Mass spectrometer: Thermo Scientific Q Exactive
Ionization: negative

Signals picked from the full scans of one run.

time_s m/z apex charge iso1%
375 127.001 3.6e6 1 4
375 127.997 2.1e6 - -
376 223.127 1.9e6 - -
376 209.004 8.5e5 - -
376 118.970 2.9e6 - -
376 198.975 1.5e6 - -
376 362.982 1.1e6 - -
376 282.975 5.5e5 - -
377 116.973 8.0e6 - -
377 387.272 9.4e5 - -
377 838.543 7.5e5 1 11
377 373.010 7.2e5 - -
377 850.022 5.5e5 - -
378 141.017 1.4e9 1 4
378 223.020 3.1e8 1 7
378 305.023 3.0e8 1 9
378 387.026 1.8e8 1 11
378 469.029 9.6e7 1 13
378 551.032 5.7e7 1 14
378 633.035 3.3e7 1 17
378 715.038 2.0e7 1 19
378 797.041 8.9e6 1 20
378 879.043 4.7e6 1 26
378 127.997 2.6e6 - -
378 838.042 1.8e6 1 20
378 797.542 1.1e6 - -
378 715.539 1.1e6 - -
378 291.007 1.1e6 - -
378 756.541 9.9e5 - -
378 879.545 7.9e5 2 152
378 920.546 5.9e5 - -
378 553.011 4.9e5 - -
378 891.024 4.8e5 - -
378 756.039 2.5e6 1 14
378 961.046 2.3e6 1 30
378 674.037 1.6e6 2 43
378 920.045 1.1e6 - -
378 386.782 9.3e5 - -
378 200.972 5.9e5 - -
379 280.978 1.5e6 - -
379 727.018 6.9e5 - -
379 444.984 5.2e5 - -
379 140.963 1.2e7 1 5
379 225.026 4.6e5 - -
380 143.023 1.1e6 - -
380 471.033 2.2e6 - -
380 686.017 7.9e5 - -
381 223.126 1.8e6 - -
381 305.193 1.5e6 - -
381 656.996 9.7e5 - -
381 387.269 7.6e5 - -
381 645.016 6.7e5 - -
381 768.020 6.4e5 1 29
381 604.014 5.8e5 - -
381 141.071 1.1e7 1 5
382 222.914 1.6e6 - -
382 304.854 1.3e6 - -
383 738.999 9.6e5 - -
383 386.784 6.4e5 - -
383 140.963 1.1e7 - -
383 127.001 3.4e6 - -
384 223.126 1.6e6 - -
384 305.193 1.2e6 - -
384 118.051 1.4e6 - -
384 903.004 6.5e5 - -
385 127.001 2.8e6 1 5
385 99.006 1.3e6 - -
385 141.034 9.5e5 - -
385 140.992 6.8e5 - -
385 140.998 1.2e6 - -
385 140.999 1.0e6 - -
385 307.997 4.7e5 - -
386 345.015 3.5e6 - -
386 427.018 1.8e6 1 14
386 410.987 9.0e5 1 15
386 574.993 8.8e5 1 23
386 492.990 7.4e5 - -
386 821.002 7.3e5 - -
386 122.022 5.3e5 - -
387 140.962 5.2e6 1 8
387 263.012 3.2e6 - -
387 509.021 8.2e5 - -
387 141.071 8.4e6 - -
388 181.009 2.7e6 - -
388 119.017 1.8e6 - -
388 105.989 1.3e6 - -
389 141.070 8.3e6 - -
389 140.963 7.1e6 1 6
390 142.996 5.1e5 - -
390 119.017 2.4e6 - -
391 222.914 8.5e5 - -
391 283.028 5.2e5 - -
391 390.001 5.0e5 - -
392 141.042 6.7e5 - -
392 140.997 6.3e5 - -
393 99.006 1.6e6 - -
393 141.071 5.0e6 - -
393 119.017 3.4e6 - -
393 446.063 6.6e5 1 14
394 282.057 1.2e6 1 10
394 364.060 8.5e5 1 11
394 85.999 5.1e5 - -
394 200.054 6.0e6 1 7
394 141.071 4.9e6 - -
394 225.994 5.7e5 - -
396 83.025 5.3e5 - -
397 118.051 8.3e6 1 5
397 179.038 5.5e6 1 6
397 143.991 5.3e6 1 2
397 119.017 4.6e6 1 3
397 73.029 5.3e5 - -
397 203.028 2.5e6 1 4
398 141.071 3.7e6 - -
399 156.991 1.7e6 - -
399 147.946 4.9e5 - -
402 146.966 1.5e7 - -
402 126.905 8.3e5 - -
403 140.963 2.5e6 - -
403 201.025 2.0e6 1 11
404 217.003 1.2e6 - -
404 116.929 6.5e5 - -
405 132.868 6.4e5 - -
405 141.071 1.5e6 1 5
405 92.975 5.6e5 - -
406 105.989 8.9e6 - -
406 86.000 1.9e6 - -
409 140.963 5.4e5 - -
411 245.043 5.9e5 1 6
413 145.014 1.7e6 1 6
418 74.024 2.5e6 1 2
421 165.019 6.8e5 1 9
423 119.017 5.3e5 - -
424 167.044 5.0e5 1 7
428 195.051 3.7e6 - -
429 145.062 4.2e7 1 6
429 127.051 2.0e6 1 6
429 230.039 1.7e6 1 6
429 313.113 1.6e6 1 10
429 128.035 1.2e6 1 5
429 227.065 1.3e6 - -
431 208.057 5.1e5 - -
438 104.035 7.2e6 1 4
438 146.065 1.1e6 - -
439 118.005 7.7e5 - -
441 145.014 3.9e6 1 6
441 101.024 1.0e6 - -
443 184.025 6.9e5 1 6
443 96.045 5.7e5 1 7
443 140.035 5.5e5 1 7
448 214.048 5.2e5 - -
448 189.013 5.0e5 - -
454 115.004 3.2e6 1 5
458 119.017 6.0e5 - -
459 316.117 2.0e6 1 10
459 242.080 5.3e5 1 8
459 188.056 8.5e5 1 7
462 131.083 7.0e5 - -
464 174.088 8.9e5 1 7
470 119.018 5.2e5 - -
475 123.989 5.2e5 - -
478 214.049 3.9e6 1 6
487 188.056 1.4e6 1 8
488 179.056 1.4e6 1 6
489 239.077 1.3e6 1 8
489 242.052 5.6e5 - -
492 193.035 5.1e5 1 7
492 242.176 4.7e5 - -
493 117.019 5.1e6 1 5
493 168.028 7.1e5 1 5
493 231.023 5.3e5 1 5
496 147.030 1.6e6 1 6
496 83.025 1.4e6 - -
496 119.018 5.0e5 - -
497 157.087 7.0e5 - -
499 127.897 4.7e5 - -
501 123.902 3.2e6 - -
502 288.120 2.9e6 1 11
502 119.017 5.1e5 - -
503 146.046 2.2e7 1 6
503 102.056 2.1e6 1 5
503 128.035 1.8e6 1 6
503 125.900 1.1e6 - -
504 103.004 1.7e6 - -
505 119.017 5.5e5 - -
505 116.072 3.3e6 - -
505 121.030 2.2e6 - -
505 124.040 4.9e5 - -
506 125.899 6.4e5 - -
508 98.025 1.0e6 1 4
509 306.076 2.9e7 1 11
509 613.160 6.4e5 1 20
509 272.089 4.7e5 1 10
510 133.014 4.8e7 1 4
510 115.004 3.4e6 1 5
510 328.058 1.4e6 1 11
511 119.017 5.5e5 - -
513 132.030 2.4e6 1 4
517 119.017 5.8e5 - -
518 160.061 6.6e5 1 7
525 201.025 1.4e6 1 6
529 146.966 2.9e6 - -
531 119.018 5.0e5 - -
532 304.115 5.0e5 1 12
533 217.003 7.2e5 - -
543 96.960 2.5e7 1 0
543 216.909 1.2e6 - -
544 194.927 3.3e6 - -
549 121.031 5.4e6 1 2
549 75.009 5.2e6 1 2
549 134.047 4.1e6 1 5
549 120.035 1.1e6 - -
549 103.040 6.1e5 - -
549 146.966 5.9e5 - -
551 110.985 9.4e5 - -
552 130.087 4.7e6 1 7
552 382.551 7.2e5 1 4
554 346.056 1.2e6 1 10
555 302.534 7.7e5 1 5
555 606.075 2.5e6 1 18
558 171.006 2.2e6 1 3
558 662.102 2.2e6 1 20
558 88.988 8.8e5 1 3
560 158.939 6.1e5 - -
560 333.059 5.6e5 1 11
562 134.895 9.0e5 - -
563 116.929 3.3e6 - -
570 323.029 6.3e5 1 9
571 173.009 2.9e6 1 7
571 129.019 7.2e5 1 6
572 565.048 3.7e6 1 15
575 119.017 7.3e5 - -
579 194.906 1.9e6 - -
581 275.125 7.1e5 1 9
591 426.022 1.3e6 1 10
591 166.975 6.2e5 1 4
593 259.022 4.8e5 1 6
594 130.087 4.5e6 1 6
594 116.072 2.5e6 1 5
613 134.047 5.1e6 1 6
619 146.966 1.6e6 - -
630 289.010 7.1e5 1 5
631 191.020 5.9e6 1 7
632 579.027 1.7e6 1 16
634 259.022 1.3e6 1 7
636 96.960 6.2e5 - -
638 96.960 6.7e5 - -
640 505.988 2.8e6 1 9
640 426.022 5.5e5 1 10
643 96.961 6.8e5 - -
644 273.002 1.1e6 1 6
644 96.960 6.5e5 - -
644 97.000 5.3e5 - -
645 196.895 1.1e6 - -
647 156.991 1.1e6 - -
647 119.017 4.7e5 - -
647 96.970 5.1e7 - -
648 78.959 8.1e6 - -
648 98.974 4.6e5 - -
648 194.946 5.0e6 - -
648 176.936 1.9e6 - -
649 96.939 5.3e5 - -
651 292.923 2.8e6 - -
651 390.900 8.9e5 - -
652 255.233 1.2e6 - -
652 96.961 8.0e5 - -
653 96.939 5.0e5 - -
655 119.017 5.0e5 - -
655 96.939 4.9e5 - -
657 96.961 7.4e5 - -
659 96.961 7.6e5 - -
663 97.000 4.7e5 - -
663 119.017 5.0e5 - -
673 96.961 6.0e5 - -
677 96.960 5.6e5 - -
679 173.104 9.9e5 - -
679 131.083 7.6e5 - -
682 121.031 4.8e6 1 3
682 134.047 4.6e6 1 5
682 130.087 2.9e6 1 7
682 120.035 1.3e6 1 2
683 168.043 7.5e5 - -
684 242.080 2.0e6 1 8
684 96.960 4.9e5 - -
686 119.018 4.6e5 - -
688 159.965 7.5e5 - -
703 611.145 1.3e6 1 21
703 333.028 5.4e5 2 24
704 305.069 1.1e6 2 21
705 119.017 6.2e5 - -
708 134.047 4.4e6 1 6
724 283.264 7.0e5 - -
737 119.018 4.9e5 - -
741 121.031 4.6e6 - -
741 120.035 1.4e6 - -
744 145.098 4.0e6 1 7
746 119.018 4.8e5 - -
746 75.008 1.2e7 1 2
746 134.047 7.3e6 1 5
746 89.024 5.2e6 1 4
746 180.088 2.8e6 1 5
746 162.077 1.1e6 - -
746 117.020 1.0e6 - -
746 124.040 9.8e5 - -
746 103.040 9.7e5 - -
746 148.061 8.5e5 - -
746 98.025 7.9e5 - -
746 222.098 5.8e5 - -
746 118.994 5.5e5 - -
746 111.020 5.3e5 - -
747 119.017 5.8e5 - -
754 119.017 5.8e5 - -
761 119.017 5.5e5 - -
765 119.017 5.4e5 - -
766 118.993 4.7e5 - -
769 121.031 1.1e7 1 2
769 75.008 6.3e6 1 2
769 130.087 4.3e6 1 7
769 116.072 2.5e6 1 5
769 120.035 2.2e6 1 2
769 124.040 5.6e5 - -
773 216.928 5.9e5 - -
774 115.004 4.8e5 1 4
774 119.017 5.7e5 - -
776 103.004 5.0e5 1 4
776 133.014 7.1e5 1 5
776 96.960 5.6e5 - -
780 88.988 9.5e5 1 2
782 96.960 1.3e6 - -
784 196.895 1.2e6 - -
789 292.923 5.9e5 - -
789 119.017 7.2e5 - -
793 254.913 5.2e5 - -
796 120.035 1.2e6 - -
802 121.031 2.0e6 - -
805 121.030 1.8e6 - -
806 119.018 6.5e5 - -
808 121.031 3.4e6 - -
809 121.030 1.6e6 - -
814 119.017 7.8e5 - -
819 194.906 9.9e5 - -
823 121.031 9.1e6 1 2
823 120.035 1.7e6 - -
825 119.018 6.6e5 - -
831 119.017 7.7e5 - -
833 119.018 7.1e5 - -
836 121.031 3.3e6 - -
845 121.031 1.0e7 1 2
845 120.035 2.1e6 - -
845 118.993 4.7e5 - -
854 121.031 3.3e6 - -
854 119.018 6.4e5 - -
857 121.030 2.3e6 - -
859 121.031 2.1e6 - -
861 121.030 1.7e6 - -
878 121.031 2.9e6 - -
898 119.017 8.3e5 - -
906 146.966 5.6e5 - -
907 130.087 3.4e6 1 7
907 116.072 1.7e6 1 6
908 121.031 3.4e6 - -
912 235.953 7.8e5 - -
912 121.030 1.7e6 - -
913 119.018 6.8e5 - -
916 121.031 1.2e7 1 2
916 75.008 4.4e6 1 2
916 120.035 2.5e6 - -
919 121.030 1.7e6 - -
919 88.004 8.5e5 - -
919 117.020 8.4e5 1 5
919 132.868 5.2e5 - -
919 134.895 5.1e5 - -
919 116.035 4.6e5 - -
920 162.077 1.8e6 1 7
920 128.035 6.5e5 1 5
920 222.098 4.7e5 - -
924 178.973 5.2e5 - -
924 114.936 5.1e5 - -
925 217.003 6.9e5 - -
925 119.017 6.4e5 - -
930 119.017 4.9e5 - -
931 133.014 7.0e5 1 5
931 191.020 7.2e6 1 7
933 88.988 5.4e5 - -
933 116.929 1.2e6 - -
934 196.895 2.1e6 - -
934 194.946 2.7e6 - -
934 292.923 1.3e6 - -
934 176.936 9.1e5 - -
935 96.970 3.5e7 1 0
935 78.959 5.0e6 - -
937 121.031 1.8e7 1 2
937 180.088 6.2e6 1 6
937 120.035 4.0e6 - -
937 120.038 3.3e6 - -
937 103.040 7.3e5 - -
937 222.098 6.7e5 - -
937 118.993 6.4e5 1 5
942 119.017 8.9e5 - -
944 119.077 6.0e5 - -
944 87.009 5.9e5 - -
